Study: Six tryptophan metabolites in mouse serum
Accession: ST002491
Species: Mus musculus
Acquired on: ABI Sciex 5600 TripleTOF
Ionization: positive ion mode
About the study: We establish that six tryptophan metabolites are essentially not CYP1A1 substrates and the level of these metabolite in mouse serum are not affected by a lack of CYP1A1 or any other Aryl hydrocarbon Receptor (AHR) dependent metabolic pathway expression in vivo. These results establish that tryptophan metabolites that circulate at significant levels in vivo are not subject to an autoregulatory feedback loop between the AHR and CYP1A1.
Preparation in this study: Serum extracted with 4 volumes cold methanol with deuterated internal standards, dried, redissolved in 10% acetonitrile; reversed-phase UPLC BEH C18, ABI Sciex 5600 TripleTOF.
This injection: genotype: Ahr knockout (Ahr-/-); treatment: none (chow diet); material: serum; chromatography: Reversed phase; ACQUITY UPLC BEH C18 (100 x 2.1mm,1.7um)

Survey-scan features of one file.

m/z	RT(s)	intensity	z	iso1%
267.994	383	9.4e1	-	-
283.967	383	8.9e1	-	-
361.233	383	8.1e1	-	-
682.872	383	7.7e1	-	-
84.994	383	5.4e1	-	-
125.095	386	2.7e2	-	-
929.543	386	2.4e2	1	91
255.055	386	2.2e2	-	-
183.100	386	2.2e2	-	-
616.340	386	1.5e2	-	-
130.065	389	5.5e2	-	-
375.198	389	3.9e2	-	-
360.212	389	3.6e2	-	-
671.872	389	1.5e2	-	-
454.287	389	1.5e2	-	-
249.184	389	1.4e2	-	-
307.085	389	1.4e2	-	-
313.145	389	1.2e2	-	-
552.813	389	1.1e2	-	-
959.550	389	1.0e2	-	-
261.130	389	8.6e1	-	-
143.958	389	7.7e1	-	-
255.120	391	7.1e2	-	-
355.232	391	7.0e2	-	-
372.259	391	6.2e2	-	-
197.117	391	6.0e2	-	-
400.290	391	4.4e2	-	-
447.298	391	2.4e2	-	-
608.342	391	2.1e2	-	-
511.276	391	1.5e2	-	-
627.326	391	9.9e1	-	-
459.096	394	6.9e2	-	-
721.425	394	4.4e2	1	56
303.135	394	3.4e2	-	-
437.237	394	3.1e2	-	-
314.155	394	2.5e2	-	-
414.267	394	1.4e2	-	-
476.267	394	1.0e2	-	-
188.070	396	5.9e2	-	-
727.910	396	9.1e1	-	-
